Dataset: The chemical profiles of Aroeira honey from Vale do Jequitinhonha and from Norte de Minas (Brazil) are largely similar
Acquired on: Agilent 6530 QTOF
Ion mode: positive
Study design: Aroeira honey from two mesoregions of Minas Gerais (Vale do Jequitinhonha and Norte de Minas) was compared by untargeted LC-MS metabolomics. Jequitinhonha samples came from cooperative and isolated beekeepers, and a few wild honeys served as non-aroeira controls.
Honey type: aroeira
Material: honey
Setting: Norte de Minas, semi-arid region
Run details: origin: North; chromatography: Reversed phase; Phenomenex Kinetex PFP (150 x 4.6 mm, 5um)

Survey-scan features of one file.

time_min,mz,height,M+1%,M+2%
8.45,279.135,1.6e3,-,-
8.45,231.121,1.1e3,-,-
8.45,357.103,9.8e2,-,-
8.46,131.930,4.6e3,-,-
8.46,375.152,1.3e3,37,-
8.46,349.095,1.1e3,-,-
8.46,100.933,2.1e3,-,-
8.47,499.142,3.6e3,29,-
8.47,507.268,1.7e3,-,-
8.47,303.138,1.4e3,-,-
8.47,216.981,1.0e3,-,-
8.48,304.120,1.7e3,-,-
8.48,225.110,1.3e3,-,-
8.48,318.116,1.1e3,-,-
8.49,137.060,2.6e3,-,-
8.49,261.128,1.6e3,-,-
8.50,116.071,1.7e3,-,-
8.51,451.149,1.6e3,-,-
8.51,349.185,1.1e3,-,-
8.51,419.313,1.0e3,-,-
8.52,317.114,3.9e3,-,-
8.52,310.130,1.1e3,-,-
8.52,211.090,1.0e3,-,-
8.52,264.123,1.0e3,-,-
8.52,240.076,9.9e2,-,-
8.52,152.903,1.4e3,-,-
8.52,441.118,1.3e3,-,-
8.54,325.119,3.4e3,28,-
8.54,171.055,2.0e3,-,-
8.54,261.131,1.6e3,-,-
8.54,337.140,1.4e3,-,-
8.54,128.050,1.1e3,-,-
8.55,331.128,4.6e3,-,-
8.55,136.112,1.2e3,-,-
8.55,126.969,1.1e3,-,-
8.56,324.149,1.8e3,-,-
8.57,169.077,1.9e3,-,-
8.57,217.105,1.3e3,-,-
8.57,351.095,1.1e3,-,-
8.57,265.024,1.6e3,-,-
8.57,145.121,1.1e3,-,-
8.58,479.166,1.7e3,-,-
8.58,123.099,1.3e3,-,-
8.58,617.204,1.2e3,-,-
8.59,527.297,1.8e3,-,-
8.59,127.053,1.6e3,-,-
8.59,158.085,1.2e3,-,-
8.59,360.106,1.0e3,-,-
8.60,551.232,4.5e3,27,-
8.60,161.106,2.7e3,-,-
8.60,116.056,1.8e3,-,-
8.60,405.156,1.7e3,-,-
8.60,535.237,1.1e3,-,-
8.61,447.135,3.3e3,19,-
8.61,571.287,1.8e3,-,-
8.61,294.995,1.1e3,-,-
8.61,247.111,1.1e3,-,-
8.61,241.091,1.0e3,-,-
8.61,435.177,1.0e3,-,-
8.61,469.119,1.0e3,-,-
8.61,387.152,1.0e3,-,-
8.62,289.118,3.7e3,24,-
8.62,375.154,2.4e3,-,-
8.62,275.051,2.2e3,-,-
8.62,157.076,1.4e3,-,-
8.62,297.031,1.4e3,-,-
8.62,245.100,1.2e3,-,-
8.62,399.129,1.0e3,-,-
8.62,465.186,1.8e3,33,-
8.62,425.144,1.1e3,-,-
8.62,170.997,1.0e3,-,-
8.63,103.054,1.1e3,-,-
8.64,225.113,1.9e3,-,-
8.64,123.116,1.5e3,-,-
8.64,533.222,1.2e3,-,-
8.65,353.121,3.1e3,-,-
8.65,232.133,2.9e3,-,-
8.65,275.048,2.0e3,-,-
8.65,244.096,1.6e3,-,-
8.65,176.071,1.5e3,-,-
8.65,382.147,1.0e3,-,-
8.66,365.134,2.0e3,-,-
8.66,149.063,1.5e3,-,-
8.66,353.302,1.2e3,-,-
8.67,317.114,3.9e3,-,-
8.67,141.958,1.4e3,-,-
8.67,280.143,1.3e3,-,-
8.67,349.100,1.1e3,-,-
8.67,162.112,1.0e3,-,-
8.68,347.123,2.6e3,-,-
8.68,431.181,1.5e3,-,-
8.68,340.166,1.2e3,-,-
8.68,301.195,1.0e3,-,-
8.68,287.106,2.9e3,-,-
8.68,275.050,2.0e3,-,-
8.68,267.121,1.3e3,-,-
8.68,372.174,1.3e3,-,-
8.68,332.129,1.2e3,-,-
8.68,451.147,1.1e3,-,-
8.69,162.055,4.0e3,-,-
8.69,280.146,1.6e3,-,-
8.69,391.181,1.3e3,-,-
8.69,138.965,1.3e3,-,-
8.69,414.273,1.2e3,-,-
8.69,144.983,9.8e2,-,-
8.70,405.165,2.6e3,-,-
8.70,455.153,1.5e3,-,-
8.71,254.093,1.1e3,-,-
8.72,256.108,3.2e3,-,-
8.72,304.129,1.5e3,-,-
8.72,149.059,1.5e3,-,-
8.72,283.109,1.3e3,-,-
8.72,216.978,1.2e3,-,-
8.72,170.997,1.1e3,-,-
8.73,158.060,1.8e3,-,-
8.73,261.128,1.7e3,-,-
8.73,346.149,1.0e3,-,-
8.74,265.025,1.3e3,-,-
8.75,211.088,2.3e3,-,-
8.76,271.109,1.5e3,-,-
8.76,167.034,1.4e3,-,-
8.76,126.968,1.4e3,-,-
8.77,297.240,2.8e3,-,-
8.77,329.173,2.6e3,-,-
8.77,161.060,1.8e3,-,-
8.77,279.160,1.6e3,-,-
8.77,365.108,1.0e3,-,-
8.77,235.167,1.0e3,-,-
8.77,216.980,1.0e3,-,-
8.78,121.029,4.5e3,-,-
8.78,579.292,1.5e3,-,-
8.78,273.182,1.2e3,-,-
8.78,125.098,1.2e3,-,-
8.78,153.138,1.1e3,-,-
8.78,255.267,1.1e3,-,-
8.78,111.091,1.1e3,-,-
8.79,499.143,2.8e3,28,-
8.79,263.139,1.6e3,-,-
8.79,105.035,1.4e3,-,-
8.79,376.101,1.3e3,-,-
8.79,363.116,1.2e3,-,-
8.79,288.120,1.1e3,-,-
8.80,347.124,2.9e3,-,-
8.80,267.131,1.8e3,-,-
8.80,325.036,1.5e3,-,-
8.80,355.074,1.4e3,-,-
8.80,217.106,9.9e2,-,-
8.81,155.154,3.0e3,-,-
8.81,108.082,2.1e3,-,-
8.81,151.030,1.1e3,-,-
8.81,223.096,1.0e3,-,-
8.81,359.133,1.0e3,-,-
8.82,211.149,1.7e3,-,-
8.82,133.101,1.5e3,-,-
8.82,127.073,1.3e3,-,-
8.82,152.983,1.3e3,-,-
8.82,134.894,1.1e3,-,-
8.83,169.123,4.0e3,16,-
8.83,123.117,2.9e3,-,-
8.83,151.112,2.5e3,-,-
8.83,943.991,2.3e3,-,-
8.83,305.069,2.0e3,-,-
8.83,225.078,1.4e3,-,-
8.83,250.144,1.0e3,-,-
8.83,319.130,1.0e3,-,-
8.84,279.068,3.3e3,-,-
8.84,273.119,2.4e3,-,-
8.84,295.041,1.7e3,-,-
8.84,139.113,1.5e3,-,-
8.84,275.106,1.1e3,-,-
8.84,124.992,1.1e3,-,-
8.84,157.122,1.0e3,-,-
8.84,483.203,3.4e3,-,-
8.84,187.133,1.6e3,-,-
8.84,341.066,1.5e3,-,-
8.84,224.116,1.4e3,-,-
8.84,195.068,1.4e3,-,-
8.84,422.230,1.2e3,-,-
8.84,376.197,1.2e3,-,-
8.84,447.224,1.0e3,-,-
8.85,204.073,2.0e3,-,-
8.85,188.074,1.4e3,-,-
8.85,409.169,1.3e3,-,-
8.85,483.109,1.2e3,-,-
8.85,379.284,1.1e3,-,-
8.85,429.169,1.1e3,-,-
8.86,223.003,1.7e3,-,-
8.86,225.000,1.3e3,-,-
8.86,184.529,1.2e3,-,-
8.86,347.085,1.2e3,-,-
8.86,240.975,1.1e3,-,-
8.86,219.113,9.9e2,-,-
8.87,159.042,4.4e3,-,-
8.87,205.030,3.8e3,-,-
8.87,300.979,3.5e3,-,-
8.87,264.980,3.3e3,-,-
8.87,254.951,2.5e3,-,-
8.87,407.138,2.1e3,-,-
8.87,107.050,1.9e3,-,-
8.87,401.077,1.6e3,-,-
8.87,166.123,1.5e3,-,-
8.87,136.050,1.3e3,-,-
8.87,583.134,1.3e3,-,-
8.87,275.127,1.2e3,-,-
8.87,431.178,1.2e3,-,-
8.87,148.990,1.0e3,-,-
8.88,121.064,4.6e3,-,-
8.88,236.985,4.2e3,-,-
8.88,567.119,4.1e3,-,-
8.88,425.052,3.8e3,23,-
8.88,208.990,3.7e3,-,-
8.88,403.070,3.2e3,25,-
8.88,369.082,3.1e3,-,-
8.88,607.110,3.0e3,29,-
8.88,401.032,3.0e3,37,-
8.88,629.092,2.5e3,31,-
8.88,225.035,2.2e3,-,-
8.88,193.017,1.9e3,-,-
8.88,449.076,1.8e3,-,-
8.88,431.068,1.8e3,-,-
8.88,263.024,1.6e3,-,-
8.88,345.043,1.4e3,-,-
8.88,589.196,1.4e3,-,-
8.88,569.147,1.2e3,-,-
8.88,353.305,1.0e3,-,-
8.89,315.156,2.9e3,-,-
8.89,238.980,2.7e3,-,-
8.89,253.029,2.4e3,-,-
8.89,156.034,2.3e3,-,-
8.89,147.983,1.6e3,-,-
8.89,623.075,1.4e3,-,-
8.89,176.039,1.3e3,-,-
8.89,119.050,1.2e3,-,-
8.89,148.044,1.2e3,-,-
8.89,805.135,1.2e3,-,-
8.89,463.171,1.1e3,-,-
8.89,223.066,1.0e3,-,-
8.89,827.115,1.0e3,-,-
8.89,135.044,3.9e3,-,-
8.89,329.170,3.2e3,28,-
8.89,393.298,2.6e3,34,-
8.89,681.221,2.1e3,-,-
8.89,105.038,2.1e3,-,-
8.89,345.150,1.9e3,-,-
8.89,365.103,1.6e3,-,-
8.89,441.298,1.5e3,-,-
8.89,207.032,1.3e3,-,-
8.89,148.038,1.3e3,-,-
8.89,303.011,1.2e3,-,-
8.89,399.126,1.2e3,-,-
8.89,102.506,1.0e3,-,-
8.89,357.118,1.0e3,-,-
8.90,118.981,3.9e3,-,-
8.90,535.238,3.0e3,-,-
8.90,455.153,2.6e3,26,-
8.90,223.000,1.9e3,-,-
8.90,261.130,1.5e3,-,-
8.90,160.992,1.5e3,-,-
8.90,210.963,1.3e3,-,-
8.90,385.153,1.1e3,-,-
8.90,111.008,1.1e3,-,-
8.90,108.057,1.1e3,-,-
8.91,535.234,3.0e3,-,-
8.91,287.108,2.0e3,-,-
8.91,313.177,1.2e3,-,-
8.91,324.136,1.1e3,-,-
8.92,290.127,2.4e3,-,-
8.92,355.129,1.3e3,-,-
8.92,222.015,1.2e3,-,-
8.93,170.071,1.8e3,-,-
8.93,175.122,1.7e3,-,-
8.93,143.072,1.6e3,-,-
8.93,415.181,1.1e3,-,-
8.94,130.065,4.3e3,-,-
8.94,334.108,2.2e3,-,-
8.94,195.092,2.2e3,-,-
8.94,127.039,1.3e3,-,-
8.94,491.122,1.2e3,-,-
8.94,343.130,1.2e3,-,-
8.94,135.080,1.1e3,-,-
8.94,325.273,1.0e3,-,-
8.94,116.071,1.0e3,-,-
8.95,267.121,3.2e3,-,-
8.95,281.099,1.4e3,-,-
8.95,355.069,2.1e3,-,-
8.95,120.081,2.0e3,-,-
8.95,513.158,1.6e3,-,-
8.95,133.065,1.3e3,-,-
8.96,299.103,2.4e3,-,-
8.97,365.155,1.5e3,-,-
8.97,151.076,1.2e3,-,-
8.98,118.065,4.5e3,-,-
8.98,327.202,2.8e3,-,-
8.98,130.191,1.5e3,-,-
8.98,105.043,1.5e3,-,-
9.00,117.058,3.8e3,-,-
9.00,128.049,3.6e3,-,-
9.00,105.032,1.3e3,-,-
9.00,384.154,1.0e3,-,-
9.00,127.006,2.1e3,-,-
9.00,409.153,1.6e3,-,-
9.00,253.053,1.5e3,-,-
9.00,104.050,1.5e3,-,-
9.00,351.134,1.3e3,-,-
9.00,267.061,1.2e3,-,-
9.00,132.002,9.9e2,-,-
9.01,107.085,4.3e3,-,-
9.01,289.095,4.1e3,31,-
9.01,467.204,3.0e3,33,54
9.01,597.295,2.6e3,-,-
9.01,247.095,2.5e3,-,-
9.01,265.070,1.8e3,-,-
9.01,111.081,1.7e3,-,-
9.01,243.027,1.3e3,-,-
9.01,478.234,1.0e3,-,-
9.02,195.157,4.3e3,14,-
9.02,257.124,4.1e3,-,-
9.02,263.074,3.8e3,-,-
9.02,209.085,3.6e3,-,-
9.02,243.091,2.9e3,-,-
9.02,121.065,2.8e3,-,-
9.02,287.113,2.2e3,-,-
9.02,325.073,2.2e3,-,-
9.02,190.113,2.0e3,-,-
9.02,321.030,2.0e3,-,-
9.02,513.214,1.4e3,-,-
9.02,249.090,1.4e3,-,-
9.02,279.042,1.2e3,-,-
9.02,151.111,1.2e3,-,-
9.02,445.265,1.2e3,-,-
9.02,181.108,1.1e3,-,-
9.02,191.077,1.1e3,-,-
9.02,277.095,1.1e3,-,-
9.02,541.226,1.0e3,-,-
9.02,179.107,1.0e3,-,-
9.02,129.053,1.0e3,-,-
9.03,239.123,2.5e3,-,-
9.03,449.195,1.5e3,-,-
9.03,111.012,1.1e3,-,-
9.04,140.956,9.9e2,-,-
9.05,221.115,1.9e3,-,-
9.05,149.096,9.8e2,-,-
9.06,333.144,3.2e3,-,-
9.06,245.137,2.6e3,-,-
9.06,329.174,2.1e3,33,-
9.06,225.108,2.4e3,-,-
9.06,161.060,1.9e3,-,-
9.06,215.126,1.2e3,-,-
9.06,133.102,1.0e3,-,-
9.07,363.162,3.0e3,-,-
9.07,279.158,1.4e3,-,-
9.07,167.035,1.1e3,-,-
9.08,263.138,1.1e3,-,-
9.08,329.116,1.0e3,-,-
9.09,107.073,3.1e3,-,-
9.09,299.103,2.7e3,-,-
9.09,244.942,1.8e3,-,-
9.09,353.302,1.1e3,-,-
9.10,261.128,1.5e3,-,-
9.10,111.045,1.3e3,-,-
9.10,266.094,1.1e3,-,-
9.10,201.125,1.0e3,-,-
9.10,158.060,1.0e3,-,-
9.11,195.093,1.6e3,-,-
9.11,238.097,1.1e3,-,-
9.11,276.158,1.1e3,-,-
9.11,144.103,1.0e3,-,-
9.11,275.146,2.9e3,-,-
9.12,267.121,2.2e3,-,-
9.12,284.106,1.8e3,-,-
9.12,100.955,1.3e3,-,-
9.12,188.070,1.2e3,-,-
9.12,170.996,1.1e3,-,-
9.13,167.107,2.2e3,-,-
9.13,186.148,1.4e3,-,-
9.13,110.072,1.3e3,-,-
9.13,152.903,1.1e3,-,-
9.14,129.102,1.6e3,-,-
9.14,305.151,1.5e3,-,-
9.14,359.131,1.3e3,-,-
9.14,313.122,1.1e3,-,-
9.14,345.148,1.1e3,-,-
9.15,349.100,1.3e3,-,-
9.15,407.182,1.2e3,-,-
9.15,353.305,9.8e2,-,-
9.16,223.097,1.6e3,-,-
9.16,176.986,1.2e3,-,-
9.16,455.152,2.4e3,-,-
9.16,357.209,2.4e3,-,-
9.16,377.145,1.6e3,-,-
9.16,179.071,9.8e2,-,-
9.17,371.181,1.8e3,-,-
9.17,151.112,1.4e3,-,-
9.17,333.191,1.0e3,-,-
9.18,449.195,2.3e3,-,-
9.18,597.294,2.1e3,56,-
9.18,309.124,1.5e3,-,-
9.18,240.115,1.5e3,-,-
9.18,186.071,1.2e3,-,-
9.18,169.121,1.1e3,-,-
